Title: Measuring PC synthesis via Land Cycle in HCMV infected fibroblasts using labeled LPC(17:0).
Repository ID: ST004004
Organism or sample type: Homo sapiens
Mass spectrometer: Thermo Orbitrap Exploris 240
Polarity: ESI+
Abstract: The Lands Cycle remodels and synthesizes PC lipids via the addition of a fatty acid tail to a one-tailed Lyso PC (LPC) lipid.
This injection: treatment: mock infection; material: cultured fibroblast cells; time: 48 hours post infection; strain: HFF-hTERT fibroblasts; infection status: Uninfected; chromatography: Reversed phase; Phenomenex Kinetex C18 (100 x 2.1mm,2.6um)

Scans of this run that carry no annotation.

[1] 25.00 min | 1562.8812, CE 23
150.066 (int. 0.50) 160.085 (int. 0.52) 162.967 (int. 0.53) 163.604 (int. 0.48) 202.089 (int. 1.00) 229.957 (int. 0.53) 327.091 (int. 0.54) 351.034 (int. 0.55) 357.454 (int. 0.64) 949.281 (int. 0.60) 1426.743 (int. 0.61) 1460.846 (int. 0.62) 1489.468 (int. 0.62)

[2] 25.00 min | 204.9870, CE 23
61.950 (int. 0.11) 85.048 (int. 0.10) 96.007 (int. 0.09) 141.144 (int. 0.11) 204.987 (int. 1.00)

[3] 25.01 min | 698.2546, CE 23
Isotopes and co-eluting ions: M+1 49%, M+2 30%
87.101 (int. 0.72) 87.950 (int. 0.66) 161.828 (int. 0.79) 182.784 (int. 0.68) 214.057 (int. 0.67) 228.960 (int. 1.00) 228.972 (int. 0.89) 278.936 (int. 0.70) 319.875 (int. 0.65) 424.466 (int. 0.63) 435.867 (int. 0.69) 439.042 (int. 0.74)

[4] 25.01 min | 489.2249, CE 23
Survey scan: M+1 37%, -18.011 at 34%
150.808 (int. 0.05) 202.066 (int. 0.07) 228.960 (int. 0.07) 228.972 (int. 0.06) 266.736 (int. 0.05) 416.380 (int. 0.06) 489.225 (int. 1.00)

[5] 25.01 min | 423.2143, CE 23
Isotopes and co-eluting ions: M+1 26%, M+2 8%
55.977 (int. 0.05) 88.978 (int. 0.06) 98.026 (int. 0.05) 171.193 (int. 0.06) 187.126 (int. 0.06) 202.941 (int. 0.06) 211.874 (int. 0.05) 228.962 (int. 0.10) 332.943 (int. 0.06) 370.997 (int. 0.05) 423.214 (int. 1.00)

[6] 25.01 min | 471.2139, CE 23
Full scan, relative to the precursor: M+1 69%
66.047 (int. 0.18) 74.042 (int. 0.19) 103.895 (int. 0.21) 141.903 (int. 0.16) 166.835 (int. 0.18) 187.908 (int. 0.18) 228.961 (int. 0.18) 471.213 (int. 1.00)

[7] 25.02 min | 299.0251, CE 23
50.007 (int. 0.71) 225.127 (int. 1.00) 228.965 (int. 0.84)

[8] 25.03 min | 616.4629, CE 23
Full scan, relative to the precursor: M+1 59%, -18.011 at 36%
68.094 (int. 0.62) 87.965 (int. 0.72) 93.968 (int. 0.62) 99.857 (int. 0.64) 100.892 (int. 0.73) 127.976 (int. 0.63) 177.113 (int. 0.78) 228.960 (int. 1.00) 228.972 (int. 0.99) 338.889 (int. 0.62) 354.143 (int. 0.60) 355.044 (int. 0.65) 367.366 (int. 0.66) 435.866 (int. 0.91) 485.504 (int. 0.68)

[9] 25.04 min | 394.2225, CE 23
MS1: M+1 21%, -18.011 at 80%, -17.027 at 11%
79.887 (int. 0.60) 117.141 (int. 0.52) 145.875 (int. 0.57) 177.849 (int. 0.51) 202.089 (int. 1.00) 202.807 (int. 0.59) 203.913 (int. 0.61) 222.893 (int. 0.53) 228.963 (int. 0.68) 268.065 (int. 0.66)

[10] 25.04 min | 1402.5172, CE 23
150.039 (int. 0.73) 166.049 (int. 0.87) 174.884 (int. 0.73) 228.966 (int. 0.93) 347.811 (int. 0.95) 376.163 (int. 0.85) 395.706 (int. 0.79) 417.398 (int. 0.81) 471.518 (int. 0.88) 524.009 (int. 0.96) 534.798 (int. 0.80) 663.419 (int. 0.89) 843.979 (int. 0.97) 947.013 (int. 0.87) 1016.204 (int. 1.00) 1109.627 (int. 0.94) 1193.195 (int. 0.92)

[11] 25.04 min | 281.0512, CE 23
60.007 (int. 0.43) 281.051 (int. 1.00)

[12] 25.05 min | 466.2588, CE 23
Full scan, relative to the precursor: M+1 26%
88.979 (int. 0.19) 98.052 (int. 0.16) 228.960 (int. 1.00) 228.976 (int. 0.30) 460.884 (int. 0.18)

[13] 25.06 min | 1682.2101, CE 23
199.233 (int. 0.48) 202.089 (int. 1.00) 228.967 (int. 0.56) 301.808 (int. 0.47) 385.304 (int. 0.51) 385.345 (int. 0.48) 669.749 (int. 0.54) 1223.616 (int. 0.52)

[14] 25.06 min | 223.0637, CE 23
128.853 (int. 0.18) 202.089 (int. 0.34) 203.930 (int. 0.17) 223.064 (int. 1.00)

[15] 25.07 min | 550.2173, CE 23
92.031 (int. 0.12) 137.918 (int. 0.11) 150.062 (int. 0.11) 228.968 (int. 1.00) 270.160 (int. 0.11) 330.938 (int. 0.11) 348.884 (int. 0.11) 399.132 (int. 0.13)

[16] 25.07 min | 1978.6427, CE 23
158.887 (int. 0.62) 172.199 (int. 0.73) 228.966 (int. 1.00) 312.420 (int. 0.70) 373.025 (int. 0.68) 398.620 (int. 0.77) 405.961 (int. 0.78) 649.120 (int. 0.71) 659.620 (int. 0.76) 807.210 (int. 0.99) 986.918 (int. 0.65) 1839.069 (int. 0.81)

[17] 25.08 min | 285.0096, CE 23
107.955 (int. 0.44) 159.188 (int. 0.42) 217.106 (int. 0.45) 228.966 (int. 1.00)

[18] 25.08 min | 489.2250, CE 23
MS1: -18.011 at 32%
82.263 (int. 0.75) 113.950 (int. 0.79) 115.707 (int. 0.84) 119.487 (int. 0.86) 143.774 (int. 0.88) 146.770 (int. 1.00) 194.268 (int. 0.92) 344.428 (int. 0.78)

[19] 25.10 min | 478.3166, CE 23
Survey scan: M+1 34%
58.985 (int. 0.97) 89.987 (int. 0.73) 222.744 (int. 0.76) 228.965 (int. 1.00) 262.227 (int. 0.74) 267.258 (int. 0.86) 287.142 (int. 0.70) 361.086 (int. 0.84)

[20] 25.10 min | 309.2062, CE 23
56.940 (int. 0.93) 58.934 (int. 0.68) 58.942 (int. 0.85) 80.091 (int. 0.75) 137.128 (int. 0.74) 180.997 (int. 1.00) 183.912 (int. 0.80) 256.984 (int. 0.83)

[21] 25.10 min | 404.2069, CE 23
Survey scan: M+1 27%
99.988 (int. 0.94) 161.975 (int. 0.86) 175.027 (int. 0.97) 183.201 (int. 1.00) 308.828 (int. 0.84)

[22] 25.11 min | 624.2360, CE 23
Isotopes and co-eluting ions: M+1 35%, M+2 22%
78.054 (int. 0.89) 123.123 (int. 0.85) 187.892 (int. 1.00) 326.987 (int. 0.93) 363.740 (int. 0.85)

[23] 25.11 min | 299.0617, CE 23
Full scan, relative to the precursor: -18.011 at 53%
58.989 (int. 0.14) 84.931 (int. 0.14) 186.939 (int. 0.13) 202.078 (int. 1.00) 225.128 (int. 0.19) 247.052 (int. 0.15) 280.267 (int. 0.16) 299.061 (int. 0.21)

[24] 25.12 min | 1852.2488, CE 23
152.107 (int. 0.20) 202.078 (int. 1.00) 217.649 (int. 0.19) 264.531 (int. 0.21) 270.178 (int. 0.20) 275.748 (int. 0.19) 336.753 (int. 0.22) 350.237 (int. 0.20) 370.394 (int. 0.21) 568.862 (int. 0.23) 663.397 (int. 0.21) 1066.151 (int. 0.26) 1174.061 (int. 0.21) 1551.578 (int. 0.23) 1573.683 (int. 0.24) 1603.263 (int. 0.27) 1766.492 (int. 0.26)

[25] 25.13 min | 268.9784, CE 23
187.852 (int. 0.17) 202.078 (int. 1.00) 203.085 (int. 0.18) 233.854 (int. 0.16)

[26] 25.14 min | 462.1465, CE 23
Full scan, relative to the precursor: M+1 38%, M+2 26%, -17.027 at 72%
159.167 (int. 0.12) 202.078 (int. 1.00) 308.996 (int. 0.16) 371.298 (int. 0.14)

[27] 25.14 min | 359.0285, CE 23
51.998 (int. 0.11) 97.946 (int. 0.13) 113.003 (int. 0.13) 115.047 (int. 0.13) 190.916 (int. 0.12) 202.078 (int. 0.80) 203.082 (int. 0.18) 228.963 (int. 1.00) 303.686 (int. 0.12) 317.254 (int. 0.13)

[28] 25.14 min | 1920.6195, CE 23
152.496 (int. 0.28) 202.078 (int. 1.00) 203.082 (int. 0.48) 228.965 (int. 0.42) 252.164 (int. 0.32) 317.533 (int. 0.32) 368.696 (int. 0.29) 407.940 (int. 0.27) 446.187 (int. 0.26) 450.105 (int. 0.29) 712.735 (int. 0.30) 835.556 (int. 0.38)

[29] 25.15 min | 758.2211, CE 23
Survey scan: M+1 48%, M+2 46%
91.972 (int. 0.05) 124.987 (int. 0.06) 149.045 (int. 0.10) 202.078 (int. 0.31) 221.085 (int. 0.19) 225.043 (int. 0.14) 228.963 (int. 0.09) 239.095 (int. 0.20) 260.168 (int. 0.06) 281.051 (int. 0.34) 295.105 (int. 0.06) 299.062 (int. 1.00) 341.018 (int. 0.14) 355.070 (int. 0.42) 359.028 (int. 0.27) 415.037 (int. 0.48) 429.088 (int. 0.63) 503.107 (int. 0.61)

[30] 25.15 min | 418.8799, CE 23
101.190 (int. 0.14) 136.424 (int. 0.14) 202.078 (int. 1.00) 243.232 (int. 0.15) 254.690 (int. 0.17)

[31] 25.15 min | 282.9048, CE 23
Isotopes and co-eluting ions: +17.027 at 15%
59.995 (int. 0.20) 125.864 (int. 0.22) 202.078 (int. 1.00) 203.083 (int. 0.18) 228.967 (int. 0.41)

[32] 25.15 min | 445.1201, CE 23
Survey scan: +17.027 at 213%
68.942 (int. 0.15) 90.113 (int. 0.16) 182.201 (int. 0.15) 202.078 (int. 1.00) 203.082 (int. 0.19) 277.969 (int. 0.16) 342.046 (int. 0.17) 426.911 (int. 0.17)

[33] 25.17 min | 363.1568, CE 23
85.952 (int. 0.13) 87.122 (int. 0.12) 228.963 (int. 1.00) 250.929 (int. 0.13) 363.156 (int. 0.79)

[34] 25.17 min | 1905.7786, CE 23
179.595 (int. 0.53) 202.066 (int. 1.00) 205.725 (int. 0.48) 273.267 (int. 0.46) 399.589 (int. 0.58) 425.420 (int. 0.51) 429.352 (int. 0.50) 653.656 (int. 0.48) 1545.398 (int. 0.59) 1745.569 (int. 0.47)

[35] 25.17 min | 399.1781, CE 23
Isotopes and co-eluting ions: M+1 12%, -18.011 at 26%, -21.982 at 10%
95.948 (int. 0.02) 154.118 (int. 0.02) 162.987 (int. 0.02) 170.820 (int. 0.02) 228.966 (int. 0.05) 318.929 (int. 0.02) 399.178 (int. 1.00)

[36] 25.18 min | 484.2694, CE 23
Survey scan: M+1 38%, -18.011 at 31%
52.280 (int. 0.35) 52.857 (int. 0.27) 55.109 (int. 0.26) 62.273 (int. 0.27) 70.494 (int. 0.32) 73.217 (int. 0.26) 96.540 (int. 0.28) 128.865 (int. 0.28) 145.621 (int. 0.28) 165.312 (int. 0.33) 181.665 (int. 0.31) 304.635 (int. 0.31) 348.107 (int. 0.30) 484.276 (int. 1.00)

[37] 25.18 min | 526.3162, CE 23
61.948 (int. 0.25) 65.962 (int. 0.22) 85.042 (int. 0.23) 108.860 (int. 0.34) 110.072 (int. 0.28) 202.066 (int. 0.56) 228.956 (int. 0.53) 228.971 (int. 1.00) 230.085 (int. 0.25) 339.854 (int. 0.22)

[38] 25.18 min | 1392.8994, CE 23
179.139 (int. 0.96) 206.204 (int. 1.00) 237.090 (int. 0.99) 307.047 (int. 0.89) 1029.023 (int. 1.00)

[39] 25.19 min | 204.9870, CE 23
88.978 (int. 0.15) 109.850 (int. 0.11) 204.987 (int. 1.00)

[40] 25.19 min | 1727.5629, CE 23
437.940 (int. 0.87) 861.531 (int. 1.00)

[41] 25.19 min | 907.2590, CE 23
104.998 (int. 0.51) 149.046 (int. 0.54) 163.922 (int. 0.51) 173.113 (int. 0.57) 176.969 (int. 0.46) 202.066 (int. 1.00) 356.070 (int. 0.58) 367.061 (int. 0.48) 377.774 (int. 0.62) 706.747 (int. 0.57)

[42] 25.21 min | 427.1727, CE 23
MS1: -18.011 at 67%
55.913 (int. 0.19) 56.970 (int. 0.23) 60.023 (int. 0.21) 64.028 (int. 0.21) 88.978 (int. 0.22) 89.865 (int. 0.19) 149.963 (int. 0.21) 202.066 (int. 0.35) 296.034 (int. 0.19) 321.803 (int. 0.20) 384.075 (int. 0.20) 394.677 (int. 0.21) 422.111 (int. 0.26) 427.172 (int. 1.00)

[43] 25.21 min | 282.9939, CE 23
68.948 (int. 0.60) 174.186 (int. 0.55) 202.089 (int. 1.00) 228.964 (int. 0.52) 241.233 (int. 0.50)

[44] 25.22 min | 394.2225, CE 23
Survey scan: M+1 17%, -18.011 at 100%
73.021 (int. 0.26) 112.035 (int. 0.25) 119.066 (int. 0.27) 119.933 (int. 0.38) 228.956 (int. 0.50) 228.972 (int. 1.00) 364.925 (int. 0.26)

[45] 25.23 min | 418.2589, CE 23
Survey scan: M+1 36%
68.970 (int. 0.40) 71.100 (int. 0.42) 102.898 (int. 0.42) 228.968 (int. 1.00) 252.758 (int. 0.40) 267.010 (int. 0.40)

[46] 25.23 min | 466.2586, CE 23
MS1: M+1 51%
113.117 (int. 0.13) 228.969 (int. 1.00) 299.315 (int. 0.13) 300.737 (int. 0.18)

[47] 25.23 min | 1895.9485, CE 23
156.742 (int. 0.46) 214.809 (int. 0.43) 228.965 (int. 1.00) 281.388 (int. 0.46) 447.020 (int. 0.55) 479.975 (int. 0.49) 831.744 (int. 0.56) 1502.880 (int. 0.49)

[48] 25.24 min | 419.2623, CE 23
80.083 (int. 0.49) 189.990 (int. 0.54) 202.089 (int. 1.00) 204.255 (int. 0.47) 206.119 (int. 0.53) 221.204 (int. 0.45)

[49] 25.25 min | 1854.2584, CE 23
318.819 (int. 0.84) 379.025 (int. 1.00) 1288.889 (int. 0.81) 1756.705 (int. 0.94)

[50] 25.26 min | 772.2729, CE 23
80.948 (int. 0.63) 86.121 (int. 0.55) 112.864 (int. 0.65) 114.123 (int. 0.61) 168.838 (int. 0.55) 202.089 (int. 1.00) 228.960 (int. 0.77) 255.982 (int. 0.69) 262.870 (int. 0.54) 308.961 (int. 0.60) 614.366 (int. 0.68) 641.823 (int. 0.58)

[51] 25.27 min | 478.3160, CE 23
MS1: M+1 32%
51.928 (int. 0.85) 52.974 (int. 1.00) 64.937 (int. 0.83) 142.108 (int. 0.94) 147.951 (int. 0.85)

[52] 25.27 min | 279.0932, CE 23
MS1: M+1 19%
76.874 (int. 0.05) 121.133 (int. 0.04) 202.066 (int. 0.09) 279.093 (int. 1.00)

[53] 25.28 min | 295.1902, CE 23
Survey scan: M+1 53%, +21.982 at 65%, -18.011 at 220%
54.946 (int. 0.98) 82.871 (int. 0.93) 103.960 (int. 1.00) 169.907 (int. 0.89)

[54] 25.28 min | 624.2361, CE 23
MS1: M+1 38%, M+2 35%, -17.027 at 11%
133.048 (int. 0.57) 202.089 (int. 1.00) 228.972 (int. 0.57) 255.134 (int. 0.50) 267.251 (int. 0.53) 334.766 (int. 0.56)

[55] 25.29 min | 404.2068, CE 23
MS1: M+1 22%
109.103 (int. 0.66) 114.122 (int. 0.59) 117.931 (int. 0.64) 176.156 (int. 0.65) 228.965 (int. 1.00)

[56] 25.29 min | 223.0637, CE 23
60.956 (int. 0.24) 67.984 (int. 0.22) 112.036 (int. 0.23) 141.119 (int. 0.25) 196.071 (int. 0.25) 202.066 (int. 0.41) 223.064 (int. 1.00)

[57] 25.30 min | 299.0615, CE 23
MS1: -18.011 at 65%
70.025 (int. 0.55) 202.089 (int. 1.00) 225.127 (int. 0.73) 267.774 (int. 0.57)

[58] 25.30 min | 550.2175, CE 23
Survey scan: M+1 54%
62.671 (int. 0.77) 82.331 (int. 1.00) 105.695 (int. 0.76) 114.432 (int. 0.78) 144.378 (int. 0.68) 153.729 (int. 0.85) 210.286 (int. 0.78) 214.954 (int. 0.75) 220.178 (int. 0.76) 269.462 (int. 0.76) 328.588 (int. 0.79)

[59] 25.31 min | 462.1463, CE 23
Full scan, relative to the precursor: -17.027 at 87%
65.061 (int. 0.88) 69.074 (int. 0.80) 78.011 (int. 0.77) 103.007 (int. 1.00) 126.932 (int. 0.76) 126.976 (int. 0.79) 140.945 (int. 0.72)

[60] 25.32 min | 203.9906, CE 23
59.935 (int. 0.16) 203.990 (int. 1.00)
